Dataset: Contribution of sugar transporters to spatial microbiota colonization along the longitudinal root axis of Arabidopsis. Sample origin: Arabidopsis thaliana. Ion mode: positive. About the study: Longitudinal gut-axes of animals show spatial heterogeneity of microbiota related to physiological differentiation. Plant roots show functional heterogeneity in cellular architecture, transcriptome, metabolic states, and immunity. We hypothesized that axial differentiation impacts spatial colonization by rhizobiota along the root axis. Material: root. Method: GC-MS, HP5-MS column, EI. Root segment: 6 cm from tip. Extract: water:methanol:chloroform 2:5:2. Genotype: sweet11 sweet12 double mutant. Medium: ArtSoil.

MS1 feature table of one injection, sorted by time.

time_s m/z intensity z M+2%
1435 261.2 5.5e3 1 13
1435 136.1 4.6e3 - -
1435 115.0 4.5e3 - -
1435 368.3 4.3e3 1 -
1435 179.0 4.2e3 - -
1435 241.1 4.1e3 - -
1435 94.0 4.1e3 - -
1435 287.2 4.1e3 - -
1435 195.0 4.1e3 - -
1435 219.1 4.0e3 - -
1435 288.2 3.9e3 - -
1435 200.1 3.7e3 - -
1435 181.1 3.6e3 - -
1435 139.1 3.6e3 - -
1435 141.1 3.5e3 - -
1435 116.0 3.1e3 - -
1435 178.1 2.7e3 - -
1435 367.3 2.7e3 - -
1435 182.1 2.6e3 - -
1435 188.1 2.5e3 - -
1435 190.1 2.5e3 - -
1435 72.1 2.1e3 - -
1435 243.1 1.9e3 - -
1435 194.0 1.8e3 - -
1435 198.1 1.8e3 - -
1435 170.0 1.7e3 - -
1435 167.0 1.7e3 - -
1435 246.1 1.7e3 - -
1435 68.0 1.6e3 - -
1435 166.0 1.6e3 - -
1435 284.1 1.5e3 - -
1435 291.1 1.3e3 - -
1435 152.0 1.3e3 - -
1435 67.0 9.6e3 - -
1435 355.2 8.7e3 - -
1435 201.1 7.9e3 - -
1435 137.1 7.2e3 - -
1435 247.2 6.8e3 - -
1435 303.3 6.8e3 1 -
1435 132.1 6.8e3 - -
1435 259.2 6.6e3 1 -
1435 106.1 6.6e3 - -
1435 162.1 6.2e3 - -
1435 151.1 6.1e3 - -
1435 144.1 5.9e3 - -
1435 229.2 5.7e3 1 -
1435 187.1 5.7e3 - -
1435 99.1 5.7e3 1 -
1435 174.1 5.5e3 - -
1435 197.1 5.2e3 - -
1435 235.1 4.5e3 - -
1435 274.2 4.5e3 - -
1435 205.1 4.5e3 - -
1435 110.1 4.4e3 - -
1435 227.1 4.2e3 - -
1435 302.3 4.1e3 - -
1435 231.2 4.0e3 - -
1435 395.3 4.0e3 - -
1435 118.0 4.0e3 - -
1435 233.2 3.9e3 - -
1435 216.1 3.7e3 - -
1435 234.2 3.6e3 - -
1435 92.1 3.5e3 - -
1435 156.0 3.5e3 - -
1435 172.1 3.4e3 - -
1435 128.1 3.4e3 - -
1435 269.0 3.3e3 - -
1435 301.2 3.0e3 - -
1435 183.1 2.9e3 - -
1435 484.4 2.5e3 - -
1435 89.0 2.4e3 - -
1435 304.2 2.4e3 - -
1435 328.0 2.4e3 - -
1435 353.3 2.3e3 - -
1435 142.0 2.3e3 - -
1435 186.1 2.3e3 - -
1435 202.1 2.3e3 - -
1435 248.2 2.0e3 - -
1435 153.1 2.0e3 - -
1435 84.1 2.0e3 - -
1435 168.0 2.0e3 - -
1435 485.4 1.9e3 - -
1435 154.0 1.8e3 - -
1435 339.2 1.8e3 - -
1435 313.0 1.5e3 - -
1435 242.1 1.5e3 - -
1435 297.1 1.4e3 - -
1435 225.0 1.3e3 - -
1436 125.1 6.6e3 - -
1436 185.1 6.5e3 - -
1436 169.1 4.9e3 - -
1436 228.1 4.6e3 - -
1436 273.2 4.4e3 - -
1436 196.1 3.5e3 - -
1436 101.0 3.2e3 - -
1436 239.1 2.6e3 - -
1436 289.2 2.4e3 - -
1436 211.1 2.2e3 - -
1436 98.0 2.1e3 - -
1436 345.2 2.1e3 - -
